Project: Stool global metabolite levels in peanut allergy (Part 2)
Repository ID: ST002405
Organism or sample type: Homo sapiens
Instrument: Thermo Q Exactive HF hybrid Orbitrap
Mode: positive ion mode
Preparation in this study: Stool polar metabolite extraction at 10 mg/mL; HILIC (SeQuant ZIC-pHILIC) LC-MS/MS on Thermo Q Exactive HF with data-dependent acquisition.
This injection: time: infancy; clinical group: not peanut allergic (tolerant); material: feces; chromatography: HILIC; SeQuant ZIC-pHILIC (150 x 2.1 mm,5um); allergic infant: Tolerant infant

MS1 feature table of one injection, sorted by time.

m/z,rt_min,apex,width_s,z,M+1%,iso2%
505.2969,6.49,1.0e5,23,-,-,-
247.1663,6.49,1.0e5,21,-,-,-
113.0603,6.52,4.3e5,15,-,-,-
171.0371,6.52,2.4e5,8,-,-,-
216.1434,6.52,2.2e5,21,-,-,-
188.1281,6.52,1.9e5,16,-,-,-
188.0545,6.52,1.9e5,9,-,-,-
272.1598,6.52,1.4e5,15,-,-,-
71.0499,6.52,1.2e5,10,-,-,-
211.0722,6.52,1.2e5,12,-,-,-
282.1018,6.52,1.1e5,9,-,-,-
70.0660,6.54,1.7e5,19,-,-,-
130.0658,6.54,1.2e5,9,-,-,-
267.1214,6.54,1.1e5,10,-,-,-
268.1663,6.54,1.1e5,10,-,-,-
139.0429,6.57,1.9e5,12,-,-,-
312.1933,6.57,1.5e5,41,-,-,-
282.0992,6.57,1.4e5,16,-,-,-
192.0650,6.57,1.2e5,6,-,-,-
178.0961,6.59,4.8e5,18,-,-,-
149.0814,6.59,4.7e5,18,-,-,-
85.0655,6.59,2.7e5,16,-,-,-
228.0833,6.59,2.0e5,18,-,-,-
242.1502,6.59,1.9e5,26,-,-,-
218.0856,6.59,1.3e5,9,-,-,-
251.1403,6.59,1.2e5,28,-,-,-
347.1939,6.59,1.1e5,26,-,-,-
196.0833,6.61,9.0e5,15,1,7,-
200.0921,6.61,8.5e5,22,-,-,-
434.2383,6.61,5.7e5,23,1,15,-
170.0817,6.61,5.6e5,22,-,-,-
176.1280,6.61,5.2e5,26,-,-,-
176.1343,6.61,5.1e5,9,-,-,-
126.0224,6.61,5.1e5,13,-,-,-
171.1495,6.61,3.9e5,36,-,-,-
176.0509,6.61,3.6e5,20,-,-,-
166.0351,6.61,3.5e5,7,-,-,-
185.0595,6.61,3.5e5,13,-,-,-
231.1715,6.61,2.8e5,19,-,-,-
192.0868,6.61,2.4e5,21,-,-,-
257.1871,6.61,2.3e5,19,-,-,-
158.1182,6.61,2.0e5,10,-,-,-
177.0894,6.61,1.8e5,10,-,-,-
127.0761,6.61,1.6e5,17,-,-,-
242.1509,6.61,1.6e5,10,-,-,-
252.1419,6.61,1.6e5,8,-,-,-
146.0502,6.61,1.5e5,12,-,-,-
194.1396,6.61,1.5e5,19,-,-,-
182.0487,6.61,1.5e5,28,-,-,-
190.0150,6.61,1.4e5,18,-,-,-
255.1437,6.61,1.4e5,9,-,-,-
114.0665,6.61,1.3e5,11,-,-,-
249.1431,6.61,1.2e5,9,-,-,-
312.1424,6.61,1.2e5,26,-,-,-
178.1077,6.61,1.1e5,6,-,-,-
158.0565,6.61,1.1e5,12,-,-,-
156.0660,6.64,5.1e5,20,-,-,-
218.1025,6.64,4.6e5,22,-,-,-
88.0764,6.64,3.8e5,16,-,-,-
331.1391,6.64,3.1e5,13,1,31,-
188.0547,6.64,2.5e5,22,-,-,-
173.1290,6.64,2.4e5,21,-,-,-
271.1274,6.64,1.6e5,20,-,-,-
127.0757,6.64,1.5e5,19,-,-,-
182.1027,6.64,1.3e5,19,-,-,-
130.0500,6.64,1.0e5,13,-,-,-
203.1026,6.67,8.0e5,10,1,10,-
331.1356,6.67,3.5e5,11,1,27,-
146.1131,6.67,2.2e5,22,-,-,-
172.0740,6.67,2.1e5,22,-,-,-
233.1486,6.67,2.1e5,13,-,-,-
187.1077,6.67,2.1e5,7,-,-,-
185.0922,6.67,1.4e5,12,-,-,-
241.0893,6.67,1.3e5,15,-,-,-
263.1252,6.67,1.3e5,18,-,-,-
188.1398,6.67,1.1e5,10,-,-,-
242.1033,6.69,4.9e5,9,-,-,-
154.0866,6.69,4.7e5,9,-,-,-
275.1590,6.69,4.4e5,19,1,21,-
233.1509,6.69,2.5e5,13,-,-,-
194.0847,6.69,1.7e5,13,-,-,-
211.0683,6.69,1.6e5,25,-,-,-
263.1225,6.69,1.4e5,23,-,-,-
145.0865,6.69,1.3e5,12,-,-,-
154.0868,6.71,4.3e5,16,-,-,-
166.0334,6.71,3.7e5,13,-,-,-
257.1846,6.71,2.6e5,22,-,-,-
171.0355,6.71,2.4e5,13,-,-,-
391.1453,6.71,2.0e5,13,-,-,-
213.0992,6.71,1.8e5,16,-,-,-
112.0509,6.71,1.8e5,14,-,-,-
113.0603,6.71,1.4e5,7,-,-,-
219.1343,6.74,7.4e5,9,-,-,-
275.1613,6.74,5.0e5,10,1,18,-
211.0701,6.74,2.7e5,20,-,-,-
231.1694,6.74,2.0e5,35,-,-,-
95.0610,6.74,1.8e5,20,-,-,-
259.0971,6.74,1.1e5,19,-,-,-
132.1026,6.76,5.1e5,8,-,-,-
208.1331,6.76,4.1e5,14,-,-,-
218.1032,6.76,4.0e5,16,1,14,-
144.9827,6.76,3.6e5,13,-,-,-
114.0668,6.76,2.3e5,18,-,-,-
168.0635,6.76,2.1e5,18,-,-,-
185.0598,6.76,1.9e5,9,-,-,-
130.0503,6.76,1.8e5,24,-,-,-
391.1496,6.76,1.7e5,13,-,-,-
129.0664,6.76,1.6e5,23,-,-,-
95.0612,6.76,1.4e5,19,-,-,-
124.0399,6.76,1.4e5,25,-,-,-
252.1442,6.76,1.2e5,12,2,43,-
128.0713,6.79,4.1e5,10,-,-,-
208.1340,6.79,3.1e5,15,-,-,-
194.0854,6.79,1.3e5,11,-,-,-
100.1127,6.79,1.0e5,15,-,-,-
118.0868,6.81,5.3e5,16,-,-,-
189.1240,6.81,3.0e5,10,-,-,-
215.1034,6.81,2.3e5,17,-,-,-
188.0553,6.81,1.9e5,11,-,-,-
130.0505,6.81,1.5e5,14,-,-,-
145.0977,6.81,1.2e5,10,-,-,-
431.2244,6.81,1.1e5,23,-,-,-
159.0660,6.81,1.0e5,10,-,-,-
240.0867,6.84,6.3e5,14,-,-,-
190.0907,6.84,3.3e5,23,-,-,-
166.1240,6.84,3.1e5,8,-,-,-
213.0984,6.84,1.9e5,21,-,-,-
493.2038,6.84,1.6e5,13,-,-,-
166.1123,6.84,1.3e5,8,-,-,-
89.1082,6.84,1.2e5,25,-,-,-
248.0632,6.84,1.2e5,18,-,-,-
149.0814,6.84,1.2e5,8,-,-,-
116.0712,6.86,5.0e5,23,-,-,-
147.0768,6.86,2.5e5,21,-,-,-
166.1065,6.86,1.8e5,16,-,-,-
180.1597,6.86,1.6e5,54,-,-,-
210.0603,6.86,1.6e5,22,-,-,-
493.1980,6.86,1.5e5,16,-,-,-
192.1054,6.86,1.4e5,16,-,-,-
248.0652,6.86,1.3e5,13,-,-,-
210.1129,6.86,1.2e5,9,-,-,-
168.0150,6.86,1.2e5,12,-,-,-
125.0715,6.89,7.4e5,15,-,-,-
168.0657,6.89,3.1e5,23,-,-,-
149.0600,6.89,2.0e5,6,-,-,-
126.0557,6.89,1.7e5,13,-,-,-
146.9809,6.89,1.6e5,13,-,-,-
232.1171,6.89,1.6e5,39,-,-,-
431.2192,6.89,1.5e5,25,-,-,-
271.1302,6.89,1.2e5,23,-,-,-
96.0450,6.89,1.1e5,24,-,-,-
219.0985,6.89,1.0e5,9,-,-,-
114.0919,6.91,6.1e5,37,-,-,-
152.1286,6.91,2.2e5,64,-,-,-
295.1598,6.91,1.5e5,23,-,-,-
524.1788,6.91,1.2e5,42,-,-,-
230.0450,6.91,1.1e5,19,-,-,-
245.1487,6.91,1.1e5,16,-,-,-
401.1902,6.93,6.1e5,12,1,27,-
242.1572,6.93,5.8e5,23,-,-,-
237.1172,6.93,4.8e5,7,1,18,-
350.1908,6.93,2.3e5,11,-,-,-
210.1132,6.93,1.3e5,9,-,-,-
354.1641,6.93,1.3e5,15,-,-,-
465.2322,6.93,1.2e5,22,-,-,-
354.1679,6.93,1.1e5,11,-,-,-
354.2867,6.93,1.1e5,29,-,-,-
303.1690,6.93,1.1e5,5,-,-,-
149.0238,6.93,1.0e5,11,-,-,-
237.0883,6.93,1.0e5,8,-,-,-
326.0361,6.95,4.7e5,21,1,14,-
150.0766,6.95,2.9e5,16,-,-,-
205.0906,6.95,2.9e5,7,-,-,-
90.0557,6.95,2.5e5,10,-,-,-
246.1074,6.95,2.2e5,17,-,-,-
232.1192,6.95,2.0e5,30,-,-,-
271.0938,6.95,1.9e5,18,-,-,-
142.0698,6.95,1.8e5,19,-,-,-
465.2376,6.95,1.7e5,13,-,-,-
245.1509,6.95,1.4e5,15,-,-,-
209.0897,6.95,1.3e5,11,-,-,-
348.0217,6.95,1.2e5,19,-,-,-
201.0875,6.95,1.2e5,31,-,-,-
230.0471,6.95,1.1e5,30,-,-,-
134.0816,6.97,5.4e5,19,-,-,-
144.1024,6.97,4.4e5,12,-,-,-
326.0392,6.97,4.0e5,22,1,16,-
149.0601,6.97,3.6e5,18,-,-,-
246.1097,6.97,2.8e5,15,-,-,-
120.0571,6.97,2.7e5,15,-,-,-
209.0677,6.97,2.2e5,19,-,-,-
102.0556,6.97,2.1e5,22,-,-,-
115.0645,6.97,2.0e5,11,-,-,-
350.1941,6.97,1.8e5,9,-,-,-
210.0510,6.97,1.8e5,17,-,-,-
97.0766,6.97,1.6e5,7,-,-,-
659.3572,6.97,1.6e5,17,2,130,-
214.0901,6.97,1.4e5,16,-,-,-
180.1599,6.97,1.3e5,11,-,-,-
104.0583,6.97,1.3e5,15,-,-,-
98.0607,6.97,1.2e5,15,-,-,-
162.0388,6.97,1.1e5,30,-,-,-
360.2123,6.97,1.1e5,6,-,-,-
407.2193,7.00,7.2e5,25,1,24,-
166.1265,7.00,5.4e5,8,-,-,-
230.1573,7.00,5.3e5,23,-,-,-
137.0689,7.00,4.6e5,12,-,-,-
70.0659,7.00,3.7e5,14,-,-,-
207.1133,7.00,2.5e5,13,-,-,-
200.1291,7.00,2.4e5,24,-,-,-
126.0668,7.00,2.3e5,12,-,-,-
373.1454,7.00,1.8e5,15,1,18,-
271.0911,7.00,1.6e5,23,-,-,-
633.2949,7.00,1.4e5,17,1,26,-
359.2672,7.00,1.1e5,29,-,-,-
175.1105,7.02,6.7e5,18,-,-,-
117.0552,7.02,4.4e5,22,-,-,-
178.0536,7.02,3.5e5,19,-,-,-
120.1055,7.02,2.4e5,10,-,-,-
190.0866,7.02,2.1e5,9,-,-,-
373.1408,7.02,1.9e5,15,-,-,-
166.0096,7.02,1.9e5,14,-,-,-
126.0665,7.02,1.9e5,14,-,-,-
231.1715,7.02,1.7e5,15,-,-,-
101.0602,7.02,1.5e5,15,-,-,-
199.1085,7.02,1.5e5,9,-,-,-
329.1838,7.02,1.3e5,27,-,-,-
135.0657,7.02,1.1e5,25,-,-,-
231.1350,7.02,1.1e5,20,-,-,-
118.0657,7.04,5.4e5,14,1,15,-
131.0495,7.04,3.7e5,10,-,-,-
144.0813,7.04,3.3e5,18,-,-,-
107.0494,7.04,2.7e5,12,-,-,-
200.1277,7.04,1.8e5,26,-,-,-
91.0547,7.04,1.4e5,14,-,-,-
165.6186,7.04,1.4e5,12,-,-,-
160.0432,7.04,1.4e5,21,-,-,-
387.2692,7.04,1.2e5,14,-,-,-
231.1331,7.04,1.2e5,29,-,-,-
165.5806,7.04,1.2e5,17,-,-,-
210.0502,7.04,1.2e5,22,-,-,-
166.5951,7.04,1.1e5,23,-,-,-
512.2744,7.04,1.0e5,7,-,-,-
88.0765,7.04,1.0e5,36,-,-,-
317.1809,7.04,1.0e5,21,-,-,-
222.0754,7.07,3.4e5,8,1,23,-
205.1179,7.07,2.8e5,25,-,-,-
165.5789,7.07,2.6e5,9,-,-,-
246.0975,7.07,1.7e5,14,-,-,-
188.0684,7.07,1.7e5,19,-,-,-
348.0178,7.07,1.7e5,19,-,-,-
146.9807,7.07,1.6e5,11,-,-,-
207.1139,7.07,1.4e5,11,-,-,-
327.1540,7.07,1.3e5,23,-,-,-
166.5565,7.07,1.3e5,16,-,-,-
410.2196,7.07,1.1e5,12,-,-,-
164.0746,7.09,7.6e5,18,-,-,-
407.2232,7.09,6.5e5,23,1,24,-
107.0498,7.09,3.8e5,19,-,-,-
331.1669,7.09,2.9e5,11,1,28,-
166.5968,7.09,2.4e5,7,-,-,-
199.1075,7.09,2.0e5,9,-,-,-
168.0656,7.09,1.8e5,7,-,-,-
351.1627,7.09,1.8e5,17,-,-,-
659.3586,7.09,1.5e5,7,-,-,-
223.1664,7.09,1.5e5,13,-,-,-
91.0549,7.09,1.4e5,11,-,-,-
167.1281,7.09,1.2e5,16,-,-,-
137.0810,7.09,1.2e5,12,-,-,-
302.1261,7.11,4.1e5,15,1,22,-
120.1047,7.11,2.8e5,18,-,-,-
327.1564,7.11,2.0e5,13,-,-,-
331.1636,7.11,1.9e5,12,-,-,-
200.0922,7.11,1.6e5,9,-,-,-
74.0972,7.11,1.5e5,29,-,-,-
219.0987,7.11,1.2e5,33,-,-,-
188.1113,7.11,1.1e5,20,-,-,-
97.0767,7.11,1.1e5,11,-,-,-
246.0953,7.11,1.1e5,28,-,-,-
302.1236,7.14,5.0e5,15,1,18,-
131.0498,7.14,4.9e5,17,-,-,-
137.0691,7.14,2.6e5,8,-,-,-
99.0447,7.14,2.2e5,31,-,-,-
329.1804,7.14,2.0e5,19,-,-,-
209.0680,7.14,1.6e5,11,-,-,-
169.0973,7.14,1.5e5,12,-,-,-
359.2635,7.14,1.5e5,26,-,-,-
155.0821,7.14,1.4e5,11,-,-,-
184.1181,7.14,1.1e5,11,-,-,-
171.1130,7.16,7.4e5,42,1,9,-
222.0764,7.16,5.3e5,17,-,-,-
318.1797,7.16,2.6e5,57,-,-,-
149.0239,7.16,1.2e5,12,-,-,-
224.1290,7.16,1.1e5,15,-,-,-
197.0899,7.16,1.1e5,12,-,-,-
250.1276,7.18,4.1e5,28,1,14,-
332.1145,7.18,1.6e5,12,-,-,-
192.0691,7.18,1.5e5,16,-,-,-
332.1181,7.18,1.2e5,16,-,-,-
130.0869,7.18,1.2e5,18,-,-,-
215.1037,7.18,1.1e5,4,-,-,-
451.2457,7.20,4.8e5,30,1,23,-
250.1296,7.20,3.3e5,33,1,17,-
205.1191,7.20,2.9e5,42,-,-,-
101.0604,7.20,2.5e5,18,-,-,-
457.1812,7.20,2.3e5,32,-,-,-
152.0923,7.20,2.2e5,18,-,-,-
169.0973,7.20,1.7e5,7,-,-,-
371.1794,7.20,1.1e5,12,-,-,-
451.2495,7.23,4.1e5,24,1,27,-
202.1073,7.23,2.1e5,40,-,-,-
285.1073,7.23,1.8e5,19,-,-,-
214.0909,7.23,1.6e5,25,-,-,-
159.0632,7.23,1.6e5,13,-,-,-
180.1599,7.23,1.4e5,13,-,-,-
222.0768,7.25,6.4e5,12,1,10,-
102.0556,7.25,3.6e5,12,-,-,-
169.0336,7.25,2.8e5,28,-,-,-
263.1252,7.25,2.0e5,23,-,-,-
196.0598,7.25,2.0e5,5,-,-,-
99.0449,7.25,1.6e5,11,-,-,-
146.9809,7.27,1.9e5,17,-,-,-
180.1368,7.27,1.1e5,11,-,-,-
148.0609,7.29,7.5e5,10,-,-,-
136.0621,7.29,2.4e5,23,-,-,-
190.1081,7.29,2.2e5,21,-,-,-
184.0587,7.29,2.1e5,15,-,-,-
180.1603,7.29,1.2e5,14,-,-,-
250.0788,7.29,1.1e5,19,-,-,-
186.1130,7.31,8.5e5,15,1,6,-
204.1239,7.31,5.9e5,15,1,7,-
164.0925,7.31,5.7e5,18,-,-,-
170.0815,7.31,5.6e5,18,1,9,-
208.1186,7.31,4.4e5,15,-,-,-
116.0711,7.31,4.1e5,29,-,-,-
168.0410,7.31,3.9e5,25,-,-,-
192.0873,7.31,3.6e5,17,-,-,-
166.0743,7.31,3.6e5,7,1,19,-
239.0508,7.31,2.5e5,23,-,-,-
263.1226,7.31,2.3e5,18,1,12,-
234.0762,7.31,2.2e5,43,-,-,-
156.0660,7.31,2.0e5,24,-,-,-
152.1287,7.31,1.9e5,27,-,-,-
285.1045,7.31,1.6e5,22,-,-,-
229.1005,7.31,1.6e5,20,-,-,-
189.0877,7.31,1.4e5,14,-,-,-
250.0811,7.31,1.4e5,19,-,-,-
267.1188,7.31,1.3e5,17,-,-,-
452.2488,7.31,1.2e5,28,-,-,-
111.0447,7.31,1.2e5,14,-,-,-
262.1660,7.33,6.2e5,12,1,11,-
204.1232,7.33,5.0e5,20,1,8,-
220.1182,7.33,4.8e5,20,-,-,-
196.0608,7.33,2.4e5,22,-,-,-
189.0193,7.33,2.2e5,18,-,-,-
267.1217,7.33,1.2e5,17,-,-,-
227.1038,7.33,1.1e5,22,-,-,-
90.0920,7.33,1.1e5,25,-,-,-
197.0904,7.33,1.0e5,7,-,-,-
234.0783,7.36,2.6e5,48,-,-,-
239.0530,7.36,2.2e5,22,-,-,-
282.1187,7.39,7.7e5,19,1,13,-
262.1638,7.39,5.2e5,19,1,13,-
178.0716,7.39,3.1e5,14,-,-,-
133.0323,7.39,2.3e5,12,-,-,-
121.0321,7.39,1.4e5,23,-,-,-
188.1282,7.39,1.1e5,25,-,-,-
144.9827,7.41,4.5e5,42,-,-,-
159.0091,7.41,4.0e5,17,-,-,-
245.1124,7.41,3.7e5,25,-,-,-
149.1006,7.41,2.2e5,10,-,-,-
202.1085,7.41,1.7e5,20,-,-,-
282.1206,7.43,8.0e5,17,1,13,-
139.0182,7.43,2.9e5,32,-,-,-
157.0614,7.43,2.9e5,24,-,-,-
208.1189,7.43,2.8e5,7,-,-,-
205.1193,7.43,1.6e5,7,-,-,-
73.0292,7.43,1.0e5,11,-,-,-
220.1184,7.45,5.4e5,20,-,-,-
213.0993,7.45,2.6e5,23,-,-,-
266.1249,7.45,2.2e5,18,-,-,-
288.1039,7.45,1.5e5,19,-,-,-
519.1834,7.45,1.1e5,22,-,-,-
248.1119,7.47,4.1e5,24,1,12,-
116.0714,7.47,3.1e5,17,-,-,-
102.0921,7.47,1.4e5,12,-,-,-
173.1009,7.47,1.3e5,8,-,-,-
121.0324,7.47,1.2e5,19,-,-,-
149.1177,7.47,1.1e5,33,-,-,-
126.0667,7.49,5.6e5,15,-,-,-
89.1082,7.49,2.9e5,24,-,-,-
152.0711,7.49,2.6e5,13,-,-,-
189.0200,7.49,2.0e5,23,-,-,-
132.1188,7.49,1.8e5,6,-,-,-
376.2352,7.49,1.6e5,19,-,-,-
288.1069,7.49,1.5e5,21,-,-,-
519.1786,7.49,1.4e5,33,-,-,-
238.1255,7.49,1.3e5,18,-,-,-
124.0398,7.49,1.2e5,9,-,-,-
188.1289,7.49,1.2e5,9,-,-,-
